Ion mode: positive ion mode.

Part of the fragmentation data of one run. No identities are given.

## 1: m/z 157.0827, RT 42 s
157.0841	1000
125.0015	104
104.9417	76
152.9950	69
116.9762	61
106.9953	59
155.1426	56
154.8152	37
74.9374	35

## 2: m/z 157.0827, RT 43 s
157.0837	1000
124.9970	131
106.9917	74
124.0284	64
133.9792	57
153.0042	46
150.9734	28

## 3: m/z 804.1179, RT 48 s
183.0994	1000
184.1008	141
644.0259	108
689.0513	80
181.0843	71
180.0716	57
645.0060	56
520.8610	51
492.5910	49
377.0290	44
500.4568	44
630.5899	40
241.1384	38
508.8287	38
421.8595	37
185.0372	35
185.1067	35
594.8857	35
417.9777	33
504.9372	33
621.3661	33
673.9755	33
766.1450	33
183.0593	31
518.6974	31
563.9080	31
592.9208	31

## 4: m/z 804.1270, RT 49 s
183.0980	1000
644.0057	143
184.1018	130
181.0830	129
380.9927	57
765.7148	57
601.4568	51
461.4667	50
532.9069	48
185.1060	44
483.1056	42
504.9239	40
130.0433	39
349.9598	39
367.0576	39
490.0700	39
765.0164	39
621.8853	37
668.3692	35
222.1030	33
398.7972	33
736.8309	33
337.0696	31
464.8843	31
478.9236	31
484.9516	31
547.0214	31
644.1140	31

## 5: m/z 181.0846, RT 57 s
181.0833	1000
159.9743	228
177.9618	91
146.0273	89
163.0793	86
163.0272	80
168.9835	80
158.9068	75
123.0363	70
107.9458	67
105.0315	62
153.0160	59
113.9618	56
89.9382	54
117.9527	54
139.9576	54
84.9584	51

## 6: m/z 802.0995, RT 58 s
183.0980	1000
181.0844	634
644.0161	212
184.1034	154
228.0515	101
334.4097	95
694.6791	95
644.3310	91
586.8971	88
609.3942	85
426.8648	82
523.9106	82
425.9177	75
651.0125	72
691.4710	72
165.0890	69
182.0813	69
776.8070	65
225.0993	62
248.9026	62
400.8254	62
180.1917	56
534.8754	56

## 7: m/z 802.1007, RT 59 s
183.0994	1000
181.0813	554
644.0081	212
457.4607	117
565.9151	114
183.0658	111
552.5050	86
320.9062	80
410.8972	80
182.0865	74
674.8241	71
689.3847	71
369.9594	68
471.2937	62
479.4314	62
414.0153	58
418.0744	58
552.8425	58
687.1198	58
184.2392	55
298.8905	52
452.0478	52
762.1494	49

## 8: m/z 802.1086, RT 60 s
181.0836	1000
183.1007	383
644.0285	135
182.0919	109
495.2076	101
430.8688	93
419.0074	80
435.0173	78
465.8166	78
707.8012	75
411.9770	70
665.9895	70
697.3290	67
294.9262	65
578.4309	65
475.1456	60
531.5284	60
315.9515	57
504.1204	57
598.7679	57
643.9808	57
736.7650	54
770.9326	54
184.1102	52
478.8674	52
350.9079	49
682.2723	49
332.9565	44
589.9524	41

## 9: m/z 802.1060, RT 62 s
181.0845	1000
183.0993	392
182.0866	291
644.0078	173
622.0399	129
408.0561	77
709.4413	74
718.3953	74
184.1008	71
482.4093	71
650.8410	71
152.0875	68
334.7073	68
668.1037	68
388.8855	66
502.8828	66
562.8380	66
684.3976	66
225.0434	63
308.9804	60
636.4675	60
786.5386	60
185.0143	58
415.0021	58
596.9246	58
362.9743	52
376.9473	52
643.8137	52
200.0067	49
393.9697	49
403.0255	49
449.9695	49
179.0694	47
181.0472	47
579.6086	47
659.0431	47

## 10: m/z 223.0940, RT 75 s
223.0904	1000
145.0582	116
99.0785	87
175.0270	81
119.0017	78
204.1082	78
89.0586	73
149.0944	73
121.0999	67
173.0087	49

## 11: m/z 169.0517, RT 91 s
169.0493	1000
141.0542	644
126.0329	126
150.0921	75
108.0173	72
144.9953	66
165.0065	66
131.0020	60
155.0317	60
159.9950	57
158.0031	54
154.0157	48

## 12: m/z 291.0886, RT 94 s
139.0390	1000
123.0436	511
207.0680	199
291.0860	162
119.0507	100
128.9864	93
204.0156	93
165.0554	90
179.0692	87
280.9625	78
148.9064	75
263.0492	72
243.0524	65
161.0615	62
183.1731	62
124.0444	59
163.0350	59
181.0489	59
151.0393	53
147.0457	50

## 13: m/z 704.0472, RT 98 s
644.0120	1000
645.0154	182
644.0960	127
559.1287	98
388.8707	79
190.9435	74
586.9832	74
310.9288	69
453.9853	69
254.9350	66
579.2823	66
82.9474	63
685.9824	63
700.7650	61
584.9071	58
594.4164	58
606.0520	58
301.0803	55
616.8720	53
83.0194	50
411.1281	50
646.0017	50
473.0797	47
506.9945	47
297.1188	45
581.0404	42
598.9405	42

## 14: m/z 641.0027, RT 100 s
641.0025	1000
210.8877	450
340.3636	400
80.9489	375
264.0050	363
462.8660	350
491.0235	325
230.9617	312
568.9275	312
218.9393	300
333.0238	288
369.3920	275
585.0208	275
223.9868	262
300.9242	262
410.8869	262
591.0662	262
469.0139	250
497.9707	250
528.9923	250
582.0242	238
227.0775	225
518.7116	225
337.0735	213
426.9928	213
525.0739	213
614.9053	213
242.9487	200
375.0068	200
389.8458	200
572.9825	200

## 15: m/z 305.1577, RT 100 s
305.1596	1000
137.0631	114
232.1391	102
258.0228	99
233.0295	93
205.0414	83
136.9946	80
151.0355	77
182.0616	77
282.9895	74
251.0225	71
206.0257	68
267.0414	65
201.0034	62
189.0397	56

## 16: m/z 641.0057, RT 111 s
459.4908	1000
293.0630	757
592.7581	730
345.8965	702
552.8381	702
602.0120	676
192.1009	649
525.9421	649
165.0481	622
199.0541	595
512.1611	568
364.0101	514
581.9991	514
622.0360	514
437.1239	486
283.0955	459
602.0496	459
618.8645	432

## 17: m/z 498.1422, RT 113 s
185.0799	1000
238.0798	233
209.0808	220
224.1227	195
193.0974	189
219.0145	189
170.0453	170
316.0517	170
115.0382	164
133.0463	157
275.0800	157
275.9228	157
498.1442	157
139.0397	151
251.0931	151
197.0438	145
299.1057	145
317.0827	145
372.0725	145
406.8346	145
186.9902	132
461.4525	126
337.0042	120
432.1245	120
246.0490	107
298.0359	107
329.1870	107
141.0497	101
186.0804	101
340.8927	101
347.1309	101

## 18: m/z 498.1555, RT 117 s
185.0848	1000
343.0258	436
419.9983	336
455.3212	327
263.0566	318
317.1589	300
321.1009	273
153.0500	264
318.0857	264
232.0568	255
443.8528	255
349.0117	245
377.0141	245
223.0830	236
225.0621	236
464.9303	236
399.1269	227
165.0176	218
186.0861	209
197.0769	209
210.0844	209
226.9343	209
237.0350	209
281.0845	209
340.0965	209
373.0574	200
233.0038	191
441.0921	191
361.0573	182
486.5488	182
282.8788	173
443.1296	173
195.1028	164
227.0600	164
227.0841	164
448.5263	155

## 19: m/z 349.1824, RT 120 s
349.1849	1000
185.0771	315
153.0540	129
170.0602	116
125.0567	76
163.1170	67
312.9854	60
325.9725	60
243.0579	58
259.0654	56
186.0803	53
268.0684	53
153.0319	49
183.0215	43
285.1012	42
347.1682	42
241.0683	40
342.9731	38
241.0482	36
120.9874	34
286.9285	31
311.1145	31
133.0025	29

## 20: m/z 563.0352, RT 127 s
293.0116	1000
419.0562	139
424.0199	107
271.0274	104
299.0478	99
306.0735	96
363.4348	90
260.8496	87
339.1308	87
344.0742	81
362.0356	78
246.1271	72
318.0986	70
226.9561	67
293.2171	67
295.0084	67
339.2148	67
447.9863	67
317.9745	61
477.0470	61
257.0503	58
294.0266	58
314.9987	58
249.0347	55
391.2148	55
435.0070	55
465.2335	55
503.0079	55
518.8697	55
305.1297	52
513.9809	52
304.9899	46
326.9885	46
529.0034	46

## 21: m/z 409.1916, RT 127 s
409.1881	1000
391.2055	127
349.9351	99
309.0714	96
222.0845	83
217.0722	75
171.9833	73
201.9661	73
236.9011	73
306.0844	70
273.9641	68
253.9787	65
273.1263	60
275.9796	55
407.0944	55
157.9904	52
258.0748	52
265.0344	52
278.1610	52
354.1060	52
248.9413	47
387.0990	47
404.0504	44
149.0842	42

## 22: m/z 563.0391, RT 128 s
293.0132	1000
294.0128	134
295.0079	112
363.0116	84
399.0586	54
368.9980	50
345.0054	47
271.0292	42
372.0398	42
108.0461	39
267.1608	39
399.4649	39
447.0390	39
477.9877	37
343.2286	35
375.0204	35
197.0488	33
293.1367	33
335.9974	33
401.0106	31
539.9888	31

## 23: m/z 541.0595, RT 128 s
271.0312	1000
156.0086	579
272.0324	161
276.0293	108
420.0599	91
435.0132	85
494.0523	85
269.1625	79
179.0440	76
327.1754	76
459.0782	76
443.0730	73
177.9733	70
252.9984	67
478.0077	64
447.0131	61
250.1047	58
267.1611	56
474.0080	56
531.6990	56
270.9248	53
294.9977	53
324.9628	53
411.9575	53
281.1332	50
489.9086	50
539.1667	50

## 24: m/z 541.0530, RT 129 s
271.0325	1000
156.0100	514
273.0296	157
272.0320	130
249.0762	78
379.9337	76
372.8387	70
184.0766	67
345.0105	65
158.0233	63
295.9934	63
471.0079	63
498.0842	63
264.9605	58
495.1307	58
270.9750	56
283.0865	56
161.0559	54
411.0293	54
358.1984	52
409.9880	49
368.8884	47
348.8745	45
519.1928	45
520.8889	43
284.1475	40
539.2064	40
243.9419	38
293.0505	38
355.0836	38
449.0864	38
267.1249	36
468.9356	36

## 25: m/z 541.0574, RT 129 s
271.0303	1000
156.0121	282
272.0338	202
273.0286	151
272.0674	96
157.0121	88
281.1366	67
267.1585	63
284.1150	61
453.7346	59
109.0454	53
116.0282	53
512.9847	51
344.3587	49
409.1341	45
525.2709	43
108.0414	41
460.0921	41
451.9506	39
433.0699	37
521.2822	35
193.0230	33
389.0100	33
469.9980	33
259.0431	31
308.9780	31
326.9911	31
356.9578	31

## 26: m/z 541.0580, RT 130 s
271.0325	1000
156.0118	562
269.1367	111
272.0390	96
273.0278	69
462.4954	52
108.0384	42
522.3285	31
274.0283	30
431.0124	30
538.2269	30

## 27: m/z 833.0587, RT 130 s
293.0146	1000
294.0168	166
563.0375	111
311.0239	64
271.0314	62
505.4257	54
615.5458	54
273.0304	52
622.0371	52
246.9694	50
502.9695	49
426.9798	47
434.5119	47
626.2754	47
677.9041	47
714.0367	47
253.9850	44
441.8912	44
294.9376	42
313.9690	42
621.0654	42
829.0488	42
312.0008	40
446.2674	40
531.5632	40
716.6207	40
295.0101	39
406.9995	39
613.5292	37
344.0169	35
565.0388	35
570.3726	35
706.4686	35
820.8956	35
528.9952	34
724.9752	34

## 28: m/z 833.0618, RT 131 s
293.0123	1000
563.0350	311
294.0180	204
271.0287	65
295.0150	65
311.0241	50
635.4947	47
695.9315	47
659.9083	41
829.0447	41
272.0346	39
294.9698	39
203.0674	38
314.9892	37
440.4785	37
564.0707	35
619.8636	35
199.9651	34
415.0388	34
326.9825	33
479.5158	33
597.9910	33
652.0642	33
528.9011	31
609.9811	31
615.4583	31
698.8362	31
774.9909	31
451.9603	30
455.9634	30
530.0614	30

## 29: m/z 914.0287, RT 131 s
293.0152	1000
644.0141	115
294.0082	100
319.0669	97
311.0525	89
485.1048	86
659.3928	86
642.9298	80
350.9751	77
424.0973	77
533.8426	77
679.0073	77
336.8630	75
497.9927	75
314.9817	72
567.8801	72
579.5347	72
827.9109	72
422.9514	69
743.1481	69
295.0036	66
297.1733	66
510.8997	66
645.6628	66
485.9886	63
815.9315	63
532.4488	60
659.0357	60
498.9601	57
529.0344	57
630.0486	57
630.5558	57
849.5143	57
890.8291	57
507.5782	54
639.2004	54

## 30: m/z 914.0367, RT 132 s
293.0170	1000
620.3328	299
644.0110	283
612.9022	128
531.0362	112
156.0094	105
254.0199	95
311.0186	95
493.0527	95
525.0113	95
761.2876	92
787.2486	92
622.0229	89
632.9677	89
421.9667	86
643.8568	86
295.0082	82
476.0720	82
666.8616	82
294.0151	79
478.9230	76
582.9499	76
606.9362	76
167.1098	72
528.4333	72
531.9662	69
538.0603	69
672.0929	69
331.1536	66
450.0129	66
697.0094	66
782.9607	66
842.4636	66
296.0237	62
756.3819	62
851.0137	62

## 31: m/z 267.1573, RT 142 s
267.1581	1000
163.0293	81
221.1363	81
166.9846	72
98.9780	65
159.0540	65
84.9606	58
248.0983	58
213.0529	44
224.1638	42
193.0836	37
203.0324	37
215.0574	37

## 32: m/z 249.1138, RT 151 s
249.1128	1000
159.0768	188
219.0971	143
187.0758	136
204.0819	119
230.0255	116
189.0871	113
117.0916	99
221.1533	82
115.0562	78
169.0197	78
189.0379	78
216.0522	75
222.0459	68
117.0605	65
175.0677	65
198.0680	65
207.0535	65
163.1674	61
221.0892	58
151.0385	55

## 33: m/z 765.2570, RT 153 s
765.2644	1000
603.1913	164
185.0401	130
604.2101	116
181.0883	113
379.0175	110
459.0065	110
462.0414	106
619.6467	99
384.0268	96
507.1180	96
390.4520	89
468.0440	89
603.2385	89
300.0648	86
381.0433	86
542.1642	86
267.9459	82
381.1895	75
550.8749	75
377.1521	72
451.1538	72
605.2281	72
190.0101	65
370.1022	65
562.9282	65
640.2379	65
373.9466	62
411.4994	62
424.1128	62
515.1098	62
559.1780	62
599.1371	62
723.2098	62
449.1717	58
683.1204	58

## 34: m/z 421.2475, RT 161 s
419.1864	1000
264.0211	972
378.0412	944
249.1111	916
307.9771	805
353.1945	777
236.0752	722
377.1140	722
409.6591	722
228.1005	694
296.0485	666
159.0788	639
177.0080	639
419.2283	639
273.1716	611
283.0705	611
143.1076	583
177.0287	583
135.0810	528
250.1145	528
309.0197	528
394.0663	528
175.1037	500
286.0806	500
343.1101	472
386.8826	472
210.0152	444

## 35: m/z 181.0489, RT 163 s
181.0497	1000
138.0323	134
118.0261	119
124.0131	99
82.0355	90
120.0795	84
150.0649	84
151.0750	81
127.0045	78
142.0230	72
166.9987	72
154.0569	69
82.0037	63
160.0527	63
137.0824	60
163.0594	60
165.0281	57
95.0506	54
121.0982	54
139.0070	48

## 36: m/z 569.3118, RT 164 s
569.3118	1000
177.0507	39
369.0554	37
249.9527	34
243.0078	32
291.0123	31
347.1313	31
359.0531	29
471.9593	28
163.0392	27
181.0819	27
359.9931	27
158.0175	26
301.0974	26
291.0464	25
383.1746	25
445.0966	25
464.7593	25
207.1345	24
357.0490	24
381.0828	24
255.0182	23
389.1555	23
567.4373	23
192.0709	22
222.8407	22
263.0734	22
515.2122	22
297.0150	21
319.0941	21
393.9872	21
145.0949	20
308.9394	20
464.0223	20
541.1013	20
185.0487	19

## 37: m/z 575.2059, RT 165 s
575.2103	1000
496.9202	135
375.0644	123
519.1469	123
182.9944	119
268.1570	113
252.0480	110
318.2095	110
506.6722	110
287.0221	106
469.0527	106
292.0312	103
203.0592	94
515.0376	94
281.1351	87
381.9763	87
395.9865	87
201.0128	84
212.0896	84
214.0254	84
271.0855	84
173.0578	81
181.0425	81
491.0880	81
297.9993	77
414.1422	77
494.2456	77
515.7227	77
271.1284	74
279.1918	74
293.1611	74
305.0213	74
433.1108	74
235.1203	71
367.0565	71
423.0854	71

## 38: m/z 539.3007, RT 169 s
539.3039	1000
350.0515	105
314.9723	75
435.1357	67
199.1015	63
277.0700	63
537.6043	63
294.1397	57
537.2730	57
323.9446	55
457.0702	53
495.5678	53
211.0286	51
406.0049	51
456.3955	51
411.2559	49
439.1471	49
307.0797	47
388.1096	47
415.1276	47
249.1484	45
357.0623	45
395.1327	45
165.9949	43
265.0424	42
294.9333	42
301.1267	42
439.0114	42
483.1494	42
137.0989	40
345.1743	40
493.1908	40
495.1891	40
303.0673	38
358.9101	38
417.0589	36

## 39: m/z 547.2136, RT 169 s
547.2191	1000
545.1843	113
212.9449	92
212.8513	79
222.0291	77
291.0673	74
145.0448	72
407.1535	72
379.1975	69
277.9393	67
293.7314	67
323.0574	64
181.0476	62
445.0396	62
111.0852	59
348.1673	59
394.1554	59
459.1714	59
345.1969	56
244.0881	54
253.1463	54
391.1406	54
515.1508	54
267.0924	51
319.0873	51
496.3149	51
209.0853	49
263.1229	49
423.1602	49
250.9973	44
305.0865	44
531.1600	44
532.1893	44
201.0737	41
476.4366	41
544.4550	41

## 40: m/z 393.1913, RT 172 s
393.1868	1000
210.1611	140
319.1393	127
348.7396	101
334.1036	98
391.2110	98
86.0963	94
195.1262	91
121.0632	88
179.0666	85
221.0440	85
227.0751	85
229.0720	81
292.9855	81
388.8091	78
132.9848	75
334.9142	72
124.9749	68
168.0622	68
199.0955	65
209.0837	62
255.0957	62
274.9985	62
331.1523	62
336.0767	62
360.0240	62
333.1710	55
367.8591	55
183.0731	52
206.9554	52
265.9848	52
266.9290	52
